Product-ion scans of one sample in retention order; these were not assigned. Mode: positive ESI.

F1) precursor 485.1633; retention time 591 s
98.021,0.473
103.049,0.597
118.080,0.388
145.073,1.000
170.063,0.643
172.098,0.845
243.082,0.597
265.082,0.434
272.150,0.380
281.174,0.434
306.075,0.721
308.167,0.613
313.132,0.481
353.218,0.519
363.154,0.403
381.706,0.395
401.121,0.442
438.955,0.380
465.185,0.721
468.132,0.403
469.191,0.450
483.191,0.667

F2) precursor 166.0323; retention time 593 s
94.986,0.559
95.039,0.441
95.995,1.000
97.006,0.236
97.081,0.331
100.013,0.205
104.044,0.921
105.063,0.945
107.056,0.386
109.036,0.465
110.075,0.378
110.952,0.165
111.036,0.582
114.967,0.142
122.055,0.354
123.035,0.386
123.998,0.638
125.070,0.433
133.055,0.409
137.140,0.158
141.169,0.283
148.023,0.323

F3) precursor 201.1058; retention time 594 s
91.055,0.118
95.006,0.121
97.931,0.118
98.012,0.127
102.066,0.121
103.051,0.646
104.050,0.226
105.064,0.172
106.065,0.188
107.055,1.000
109.071,0.245
115.054,0.248
116.051,0.334
119.045,0.121
120.038,0.131
125.071,0.650
126.038,0.233
130.064,0.121
131.041,0.201
131.096,0.162
132.080,0.127
177.081,0.137

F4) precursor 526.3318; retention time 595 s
113.070,0.120
130.066,0.526
243.083,0.314
284.130,0.202
286.153,1.000
287.056,0.139
295.087,0.135
301.111,0.168
317.129,0.130
323.103,0.152
324.125,0.177
325.104,0.171
337.143,0.118
339.183,0.122
346.117,0.118
350.159,0.139
354.199,0.126
371.214,0.139
415.265,0.171
493.241,0.137
503.296,0.124
524.217,0.114

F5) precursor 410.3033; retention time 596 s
98.091,0.092
99.100,0.008
105.065,0.013
107.081,0.008
119.078,0.007
349.269,0.007
364.265,0.009
366.264,0.018
367.284,0.012
376.261,0.011
377.267,0.014
378.257,0.011
382.303,0.011
392.129,0.008
392.289,0.025
393.281,0.021
394.267,0.018
394.373,0.008
395.274,0.118
396.275,0.015
408.291,0.043
410.303,1.000

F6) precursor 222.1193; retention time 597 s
91.050,0.128
93.065,0.040
102.040,0.028
103.052,0.577
104.055,0.079
106.066,0.032
118.062,0.025
120.080,0.025
121.062,1.000
122.067,0.099
128.061,0.033
130.061,0.075
148.076,0.031

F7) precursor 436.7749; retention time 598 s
103.056,0.374
105.067,0.352
121.053,0.338
126.054,0.403
133.075,1.000
151.020,0.345
270.102,0.496
273.103,0.460
285.153,0.396
288.181,0.331
290.173,0.424
294.134,0.331
304.188,0.496
317.090,0.381
325.107,0.396
375.178,0.554
376.108,0.532
381.147,0.338
402.708,0.367
404.091,0.503
419.123,0.482
435.235,0.604

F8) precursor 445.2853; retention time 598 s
115.071,0.162
120.046,0.171
121.060,0.257
156.076,0.150
263.107,0.234
270.114,0.243
285.118,0.281
286.133,0.188
289.183,0.194
315.123,0.220
357.797,0.145
388.143,0.286
400.183,0.205
425.311,0.252
426.112,0.194
426.283,0.220
427.219,0.147
428.151,0.205
429.129,0.179
429.326,0.153
442.280,0.176
443.287,1.000

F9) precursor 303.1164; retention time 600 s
117.052,0.028
120.078,0.021
253.094,0.026
267.092,0.022
285.104,1.000
286.108,0.188
287.103,0.068
301.171,0.024

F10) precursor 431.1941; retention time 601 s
98.086,0.064
110.071,0.066
129.068,0.097
135.079,0.052
145.114,0.085
157.070,0.095
273.251,0.053
285.113,0.057
287.132,0.067
291.114,0.068
295.099,0.050
299.147,0.064
339.103,0.047
373.154,0.069
388.154,0.083
395.123,0.055
411.239,0.066
412.263,0.058
413.160,0.107
428.308,0.121
429.317,0.639
431.189,1.000

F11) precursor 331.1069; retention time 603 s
103.050,0.028
106.077,0.013
109.071,0.019
115.059,0.015
117.067,0.018
118.061,0.020
130.062,0.191
131.066,0.043
147.092,0.022
158.061,0.052
269.107,0.018
286.184,0.017
297.157,0.013
303.136,0.021
312.102,0.016
313.137,0.020
314.188,0.036
315.084,0.018
315.171,0.022
316.123,0.014
329.169,0.041
331.110,1.000

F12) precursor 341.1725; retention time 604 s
96.043,0.630
105.067,0.207
109.072,0.345
119.030,0.335
121.059,0.183
131.067,0.177
135.063,0.207
136.060,1.000
137.058,0.207
148.059,0.420
263.121,0.165
271.096,0.210
272.130,0.197
273.100,0.175
277.120,0.203
281.135,0.157
292.089,0.175
310.181,0.190
323.181,0.213
324.082,0.205
325.115,0.293
339.166,0.497

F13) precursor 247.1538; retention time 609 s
91.049,0.151
93.071,0.027
100.076,0.037
103.050,0.772
104.055,0.096
105.068,0.160
107.060,0.043
108.067,0.027
113.025,0.143
117.067,0.046
118.071,0.063
119.063,0.075
120.078,1.000
121.079,0.099
122.079,0.029
131.074,0.061
133.073,0.034
144.076,0.037
161.102,0.031
162.085,0.029
174.121,0.042
245.164,0.028

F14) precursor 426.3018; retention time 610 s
98.092,1.000
103.048,0.156
110.117,0.156
120.070,0.153
124.041,0.213
263.081,0.241
271.136,0.200
294.173,0.247
302.183,0.156
304.120,0.209
319.074,0.497
321.194,0.153
331.101,0.159
347.089,0.150
365.165,0.319
370.098,0.166
382.280,0.481
394.261,0.175
408.302,0.369
411.259,0.222
418.047,0.163
424.278,0.807

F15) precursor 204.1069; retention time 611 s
91.049,0.285
95.026,0.080
102.045,0.138
103.050,1.000
104.053,0.245
105.065,0.500
112.037,0.130
115.052,0.660
116.053,0.167
117.065,0.675
118.049,0.335
119.042,0.208
120.081,0.080
127.048,0.272
129.051,0.192
132.049,0.099
141.056,0.080
142.092,0.085
143.071,0.127
144.077,0.455
155.055,0.107
172.074,0.165

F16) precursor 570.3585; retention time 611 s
133.081,0.774
278.092,0.484
291.134,0.508
300.128,0.419
301.130,0.419
327.193,0.524
328.197,0.629
345.115,0.573
362.118,0.661
383.227,0.661
391.091,0.443
394.151,0.686
415.259,0.573
421.128,0.435
437.199,1.000
459.259,0.597
485.315,0.427
539.258,0.524
547.335,0.782
556.162,0.452
567.294,0.500
568.244,0.839

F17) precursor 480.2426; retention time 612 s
96.035,0.046
112.108,0.056
119.045,0.230
147.047,0.112
153.096,0.040
316.200,0.288
317.203,0.041
320.127,0.061
334.210,1.000
335.203,0.201
336.216,0.077
347.126,0.041
358.134,0.048
375.255,0.052
376.162,0.055
461.169,0.043
462.187,0.061
464.147,0.073
465.188,0.124
474.161,0.041
478.193,0.122
478.379,0.044

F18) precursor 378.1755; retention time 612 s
91.051,0.087
103.057,0.094
108.060,0.091
120.074,0.173
122.063,0.149
123.073,0.090
136.058,0.219
147.090,0.091
154.046,0.106
274.106,0.109
291.133,0.098
300.058,0.111
315.097,1.000
316.087,0.247
317.102,0.179
318.081,0.115
345.143,0.143
358.067,0.103
361.156,0.115
363.313,0.152
376.158,0.250
378.170,0.660

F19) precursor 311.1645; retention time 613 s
95.007,0.132
111.079,0.091
118.062,0.100
119.072,0.102
137.080,0.097
253.042,0.089
255.107,0.104
256.113,0.091
264.073,0.100
265.080,0.106
266.094,0.099
266.171,0.100
269.100,0.232
275.057,0.110
279.133,0.117
281.037,0.199
282.130,0.151
293.077,0.141
293.218,0.095
295.158,0.160
309.130,0.232
311.163,1.000

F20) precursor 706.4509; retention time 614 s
98.092,0.010
704.433,0.011
706.449,1.000

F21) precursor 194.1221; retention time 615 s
91.050,0.165
92.051,0.028
102.044,0.030
103.052,0.347
104.055,0.058
105.068,0.540
106.071,0.053
108.055,0.021
119.047,0.040
120.055,0.096
135.079,1.000
136.082,0.098

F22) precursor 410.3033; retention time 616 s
98.092,0.099
105.036,0.017
112.108,0.013
130.059,0.030
147.091,0.074
148.092,0.014
260.229,0.019
279.136,0.127
280.134,0.024
281.129,0.017
288.230,0.018
364.229,0.014
392.198,0.016
393.173,0.023
393.257,0.025
394.269,0.038
395.279,0.087
396.287,0.032
407.928,0.013
408.162,0.031
408.284,0.211
410.300,1.000

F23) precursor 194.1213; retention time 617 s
91.050,0.124
102.044,0.027
103.051,0.263
104.055,0.046
105.068,0.513
106.071,0.039
119.047,0.037
120.054,0.091
135.079,1.000
136.083,0.109

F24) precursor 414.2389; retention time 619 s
98.092,0.014
102.090,0.029
268.111,0.013
300.132,0.285
301.136,0.054
382.207,0.008
412.315,0.029
414.238,1.000

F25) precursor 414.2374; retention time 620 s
98.091,0.020
102.088,0.051
268.106,0.013
300.134,0.344
301.136,0.060
382.210,0.007
412.312,0.023
414.238,1.000

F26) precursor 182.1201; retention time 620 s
94.989,0.194
95.073,0.251
95.989,0.199
100.060,0.167
103.049,0.314
107.041,0.178
109.069,1.000
110.081,0.204
111.099,0.183
115.055,0.298
118.932,0.126
119.036,0.633
121.060,0.283
122.063,0.225
125.067,0.288
132.069,0.241
134.059,0.262
135.035,0.147
136.057,0.262
138.075,0.597
139.083,0.131
146.060,0.293

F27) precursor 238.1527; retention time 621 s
91.049,0.347
92.054,0.056
102.045,0.107
103.051,0.830
104.061,0.243
105.066,0.385
107.048,1.000
108.053,0.098
118.040,0.170
119.047,0.570
120.054,0.220
121.062,0.430
122.070,0.119
131.046,0.087
133.062,0.089
134.072,0.271
135.043,0.377
149.058,0.051
150.067,0.234
151.043,0.044
165.092,0.769
166.092,0.102

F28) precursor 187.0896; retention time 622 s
89.033,0.120
91.049,0.530
92.050,0.190
102.038,0.109
103.050,0.233
104.048,0.322
105.058,0.181
106.065,0.146
107.047,0.204
111.049,0.100
115.053,0.270
116.051,0.139
117.054,0.657
118.051,0.292
119.047,0.836
120.043,1.000
130.053,0.119
131.056,0.154
132.065,0.128
159.088,0.112
160.082,0.167
187.088,0.703

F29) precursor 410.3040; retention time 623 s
98.093,0.052
100.071,0.006
313.155,0.007
327.165,0.014
331.158,0.007
349.268,0.007
350.280,0.041
351.285,0.008
366.260,0.008
377.267,0.037
378.273,0.016
380.257,0.008
382.309,0.006
391.167,0.026
392.168,0.010
392.285,0.018
393.266,0.018
394.268,0.036
395.280,0.131
396.285,0.031
408.286,0.101
410.303,1.000

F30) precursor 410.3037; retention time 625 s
98.092,0.069
99.096,0.008
105.064,0.008
114.091,0.010
130.062,0.006
136.110,0.007
327.172,0.008
349.271,0.006
350.285,0.050
351.284,0.014
366.256,0.009
377.266,0.026
378.279,0.011
380.260,0.008
391.168,0.013
392.290,0.015
393.264,0.009
394.271,0.035
395.279,0.165
396.283,0.043
408.284,0.051
410.304,1.000

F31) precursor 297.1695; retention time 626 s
106.061,0.012
115.050,0.017
118.060,0.013
123.083,0.012
129.056,0.011
131.059,0.018
147.085,0.013
190.066,0.018
251.126,0.016
252.135,0.011
254.033,0.013
263.077,0.109
266.146,0.023
267.158,0.352
268.157,0.076
270.068,0.011
278.081,0.010
278.163,0.019
279.153,0.023
281.096,0.012
295.143,0.084
297.170,1.000

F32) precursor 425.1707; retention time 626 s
95.008,0.050
100.074,0.050
110.063,0.059
115.061,0.148
126.080,0.050
136.109,0.057
258.106,0.092
309.194,0.071
380.289,0.058
382.194,0.060
391.140,0.058
395.269,0.059
406.259,0.058
407.164,1.000
408.160,0.324
408.288,0.567
409.161,0.049
409.291,0.165
410.173,0.054
410.290,0.073
412.269,0.066
423.192,0.194

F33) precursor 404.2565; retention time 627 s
91.054,0.020
103.048,0.012
120.078,0.102
121.081,0.048
122.091,0.025
131.064,0.012
134.092,0.018
144.069,0.014
162.084,0.015
261.131,0.013
288.139,0.018
321.102,0.014
328.143,0.013
339.113,0.038
385.119,0.016
386.182,0.015
388.214,0.032
389.229,0.029
390.235,0.017
391.233,0.012
402.202,0.030
404.255,1.000

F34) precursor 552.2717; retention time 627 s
286.145,0.085
287.110,0.075
303.134,0.177
313.138,0.072
314.139,0.253
315.143,0.068
332.153,0.081
360.133,0.050
370.174,0.051
401.207,0.461
402.211,0.140
414.236,0.065
421.214,0.069
444.243,0.090
456.240,0.062
474.254,0.520
475.256,0.164
488.269,0.382
490.288,0.056
534.245,0.102
550.209,0.062
552.274,1.000

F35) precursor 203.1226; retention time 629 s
89.033,0.022
91.049,0.110
103.052,0.032
115.053,0.581
116.057,0.146
117.060,0.415
118.062,0.063
126.044,0.020
127.052,0.043
128.052,0.058
129.049,0.027
142.064,0.056
143.072,0.225
144.080,1.000
145.082,0.131
155.061,0.035

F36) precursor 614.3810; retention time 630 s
100.038,0.068
102.089,0.108
291.149,0.045
302.140,0.047
308.148,0.035
316.069,0.052
321.182,0.075
327.201,0.089
395.269,0.117
401.234,0.299
402.238,0.040
410.173,0.070
410.301,1.000
411.300,0.364
412.301,0.059
414.204,0.050
415.218,0.285
416.215,0.036
420.119,0.042
445.155,0.039
564.159,0.039
597.109,0.043

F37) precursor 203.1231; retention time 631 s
89.033,0.022
91.049,0.107
103.052,0.032
115.053,0.662
116.057,0.158
117.060,0.474
118.064,0.072
127.051,0.051
128.051,0.052
129.050,0.036
142.064,0.060
143.072,0.277
144.080,1.000
145.081,0.115
155.061,0.051

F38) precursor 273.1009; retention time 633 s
91.053,0.049
93.039,0.016
105.065,0.024
106.068,0.017
115.068,0.042
116.049,0.029
117.052,0.027
120.049,0.017
129.060,0.016
130.055,0.017
131.089,0.028
185.069,0.017
243.076,0.023
244.092,0.017
246.112,0.015
248.204,0.018
253.109,0.024
255.092,0.131
256.093,0.096
257.094,0.053
271.094,0.084
273.101,1.000

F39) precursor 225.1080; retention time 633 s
92.064,0.046
94.059,0.067
99.039,0.053
103.046,0.107
104.061,0.076
108.075,0.095
110.017,0.048
113.037,0.206
114.035,0.092
114.089,0.071
115.063,0.070
117.060,0.062
121.083,0.083
127.106,0.051
140.052,1.000
149.104,0.076
152.064,0.142
153.070,0.111
154.065,0.045
167.059,0.100
185.062,0.059
225.105,0.088

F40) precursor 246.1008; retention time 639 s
93.068,0.178
94.059,0.168
103.056,1.000
104.045,0.371
105.068,0.158
106.063,0.252
107.066,0.287
109.071,0.193
110.133,0.099
113.015,0.262
120.072,0.609
121.099,0.149
124.070,0.158
127.069,0.307
130.049,0.406
131.074,0.158
133.095,0.243
137.070,0.213
138.091,0.178
144.070,0.188
172.078,0.243
230.114,0.173

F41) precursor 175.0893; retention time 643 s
90.009,0.204
92.032,0.443
94.064,0.299
95.058,0.228
102.029,0.222
102.966,0.305
103.033,0.485
104.057,0.407
105.050,0.323
106.036,0.785
116.051,0.341
125.084,0.305
131.054,0.671
132.063,0.646
133.062,0.431
134.062,0.228
135.086,0.323
144.065,0.455
147.056,0.293
148.080,0.281
158.060,0.216
175.087,1.000

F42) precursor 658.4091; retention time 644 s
107.061,0.578
131.063,0.589
293.141,0.778
306.114,0.734
311.193,0.689
319.051,0.567
327.219,0.556
329.121,0.611
341.159,0.889
343.210,0.645
357.161,0.933
358.155,0.701
360.127,0.689
371.209,0.556
393.196,0.634
410.304,0.589
423.124,0.589
459.295,0.578
471.277,0.600
474.292,0.856
591.348,1.000
642.182,0.656

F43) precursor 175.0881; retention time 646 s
92.030,0.111
94.063,0.220
103.048,0.132
104.047,1.000
105.048,0.271
106.066,0.232
107.054,0.280
115.048,0.237
117.056,0.122
118.061,0.351
120.071,0.160
130.058,0.131
131.062,0.465
132.061,0.437
134.056,0.198
142.039,0.126
145.081,0.212
146.072,0.123
147.085,0.300
148.069,0.219
160.057,0.158
175.087,0.965

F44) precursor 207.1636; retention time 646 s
91.050,0.812
93.059,0.495
95.038,0.673
99.038,0.406
101.093,0.346
104.016,0.456
105.056,0.574
106.019,0.366
107.071,0.505
108.074,0.465
118.078,0.475
120.071,0.842
121.073,0.356
122.042,0.446
123.086,0.337
129.037,1.000
132.078,0.376
133.075,0.634
143.053,0.475
151.156,0.475
173.118,0.337
205.102,0.376

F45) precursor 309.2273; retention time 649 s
50.932,0.461
95.003,0.472
105.073,0.725
117.090,0.505
120.084,0.451
146.070,0.560
147.083,0.604
166.007,0.472
260.120,0.966
265.092,0.483
269.137,0.483
271.130,0.527
273.124,0.549
276.098,0.461
278.087,0.495
279.098,0.539
283.096,0.461
289.125,0.472
290.042,0.516
291.080,0.549
291.214,0.560
307.125,1.000

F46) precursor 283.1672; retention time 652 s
91.051,0.054
93.051,0.118
94.062,0.316
95.061,0.052
96.040,0.160
98.060,0.082
103.055,0.049
104.055,0.037
108.042,1.000
109.061,0.111
110.056,0.072
121.067,0.048
122.064,0.217
123.062,0.040
125.065,0.054
130.064,0.110
147.111,0.035
164.104,0.191
265.063,0.038
266.097,0.055
281.121,0.105
283.169,0.114

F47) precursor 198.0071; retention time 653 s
94.987,1.000
95.993,0.831
97.999,0.220
99.979,0.220
104.042,0.299
108.001,0.254
109.073,0.232
110.003,0.271
113.026,0.390
121.996,0.220
122.071,0.209
123.001,0.141
124.071,0.362
126.962,0.220
127.051,0.316
127.967,0.441
130.065,0.254
139.009,0.220
152.041,0.232
153.977,0.672
154.976,0.192
198.007,0.565

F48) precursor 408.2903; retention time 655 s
98.093,0.081
107.083,0.008
108.079,0.010
119.044,0.007
136.112,0.020
150.123,0.008
260.226,0.006
275.133,0.007
336.249,0.008
350.279,0.034
351.250,0.008
364.252,0.021
365.268,0.106
366.270,0.023
392.282,0.059
393.264,0.194
394.270,0.045
395.279,0.142
396.279,0.011
406.155,0.015
406.287,0.009
408.287,1.000

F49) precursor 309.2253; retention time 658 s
94.060,0.307
103.049,0.567
117.091,0.976
130.062,1.000
131.052,0.354
137.080,0.370
142.082,0.378
149.037,0.362
205.066,0.472
228.056,0.323
262.215,0.323
267.052,0.315
267.133,0.362
281.139,0.441
282.135,0.433
290.110,0.331
290.196,0.378
291.073,0.622
292.114,0.685
293.114,0.504
301.137,0.630
307.156,0.764

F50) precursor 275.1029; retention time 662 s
94.065,0.022
103.050,0.038
105.054,0.025
112.006,0.022
114.101,0.020
115.055,0.036
119.050,0.037
132.074,0.059
133.073,0.036
134.068,0.022
139.065,0.018
143.075,0.041
144.071,0.022
145.081,0.044
146.064,0.023
161.075,0.023
162.072,0.019
258.989,0.018
260.075,0.129
261.069,0.020
273.129,0.041
275.101,1.000

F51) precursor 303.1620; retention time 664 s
91.046,0.045
94.061,0.040
103.055,0.063
106.060,0.048
119.049,0.032
121.075,0.049
122.087,0.042
131.066,0.033
135.088,0.035
256.100,0.119
257.111,0.033
258.094,0.040
267.143,0.161
269.107,0.071
270.102,0.040
283.111,0.063
284.107,0.040
285.140,1.000
286.143,0.202
287.139,0.036
301.121,0.057
303.165,0.571

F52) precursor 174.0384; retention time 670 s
89.035,0.120
97.054,0.106
102.044,0.818
103.051,1.000
104.048,0.221
106.059,0.120
113.028,0.137
114.051,0.095
116.046,0.370
117.053,0.104
119.996,0.106
121.006,0.098
129.059,0.342
130.064,0.510
131.995,0.118
132.061,0.104
140.050,0.266
145.006,0.112
149.003,0.084
156.060,0.134
172.022,0.294
174.038,0.353

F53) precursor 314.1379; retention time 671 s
89.034,0.078
91.050,0.276
103.051,1.000
104.053,0.131
105.071,0.056
106.054,0.094
117.032,0.557
118.031,0.090
120.044,0.125
121.063,0.610
122.065,0.169
134.041,0.119
145.029,0.193
149.053,0.070
151.136,0.046
155.060,0.050
271.148,0.051
286.188,0.218
287.180,0.056
295.138,0.119
297.128,0.096
312.156,0.133

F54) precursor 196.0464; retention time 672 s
94.994,0.170
95.999,0.905
97.006,0.627
97.998,0.070
103.039,0.076
106.994,0.296
107.997,0.243
109.009,0.133
110.028,0.076
119.032,0.082
122.003,0.356
123.014,1.000
124.017,0.433
125.007,0.298
127.002,0.093
134.004,0.945
135.016,0.226
136.017,0.134
152.019,0.391
162.010,0.091
180.011,0.232
181.014,0.238

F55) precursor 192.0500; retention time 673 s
89.033,0.079
102.045,0.718
103.050,1.000
104.053,0.123
105.059,0.106
107.049,0.760
108.049,0.072
115.046,0.182
116.050,0.276
121.007,0.070
122.014,0.062
123.024,0.065
128.046,0.118
129.055,0.453
130.061,0.636
131.064,0.091
134.010,0.103
135.075,0.064
141.056,0.073
173.027,0.458
174.037,0.623
176.039,0.065

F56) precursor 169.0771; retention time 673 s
93.357,0.054
113.032,0.369
115.051,1.000

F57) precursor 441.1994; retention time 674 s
117.032,0.452
118.038,0.125
119.077,0.152
145.035,0.147
262.133,0.117
265.156,1.000
266.145,0.172
277.109,0.117
291.121,0.116
294.108,0.308
375.116,0.105
394.316,0.172
396.250,0.329
407.187,0.113
408.128,0.106
424.256,0.312
425.164,0.175
425.274,0.271
426.190,0.117
426.312,0.263
439.208,0.388
441.198,0.544

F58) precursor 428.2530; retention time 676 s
98.093,0.015
102.090,0.015
136.076,0.007
141.067,0.012
144.088,0.007
260.231,0.008
265.093,0.009
268.116,0.020
269.124,0.016
281.087,0.007
284.139,0.019
291.115,0.007
300.133,0.291
301.136,0.081
302.137,0.017
315.155,0.007
366.214,0.010
410.305,0.024
412.299,0.010
425.245,0.008
426.238,0.041
428.258,1.000

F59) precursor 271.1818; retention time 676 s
103.057,0.072
105.067,0.057
110.050,0.047
115.063,0.084
116.047,0.056
117.056,0.063
119.048,0.064
125.111,0.032
128.048,0.038
129.055,0.051
132.049,0.030
147.095,0.114
152.058,0.031
214.906,0.033
243.091,0.036
254.067,0.033
255.091,0.212
256.098,0.345
256.311,0.031
258.069,0.046
269.103,0.032
271.180,1.000

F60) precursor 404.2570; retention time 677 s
98.092,0.018
103.042,0.020
105.074,0.022
107.093,0.016
117.078,0.019
120.082,0.047
136.075,0.074
249.100,0.020
266.125,0.032
306.093,0.016
338.171,0.041
339.182,0.021
345.117,0.020
361.245,0.025
374.198,0.021
385.239,0.021
386.237,0.024
388.212,0.049
389.235,0.089
390.227,0.034
402.172,0.079
404.253,1.000

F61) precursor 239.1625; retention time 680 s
93.041,0.158
103.045,0.230
105.068,0.214
114.043,0.144
115.053,0.930
116.048,0.141
119.073,0.130
120.052,0.534
129.056,0.246
130.063,0.292
133.063,0.227
134.071,0.125
140.052,0.255
142.062,0.211
144.049,0.125
154.063,1.000
155.065,0.568
161.078,0.290
165.073,0.130
181.088,0.297
182.087,0.833
239.160,0.464

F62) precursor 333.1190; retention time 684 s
101.003,0.724
103.055,0.614
105.041,0.285
109.081,0.178
113.015,0.325
121.071,0.305
123.013,0.228
124.085,0.211
130.049,0.708
132.061,0.168
196.093,0.168
257.082,0.228
269.039,0.171
271.162,0.211
272.128,0.241
275.102,0.325
293.081,0.215
299.718,0.181
314.117,0.171
315.154,0.396
331.132,0.812
331.185,1.000

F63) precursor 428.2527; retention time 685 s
102.088,0.042
268.113,0.017
300.133,0.390
301.138,0.064
302.137,0.008
426.296,0.009
428.253,1.000

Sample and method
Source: Bacteria (unidentified marine isolate)
Mass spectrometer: micrOTOF-Q II
This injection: method: C18 reverse phase, ESI positive, micrOTOF-Q II; insecticidal activity class: C; extract: ethyl acetate; medium: A1 liquid medium; material: bacterial culture extract
Data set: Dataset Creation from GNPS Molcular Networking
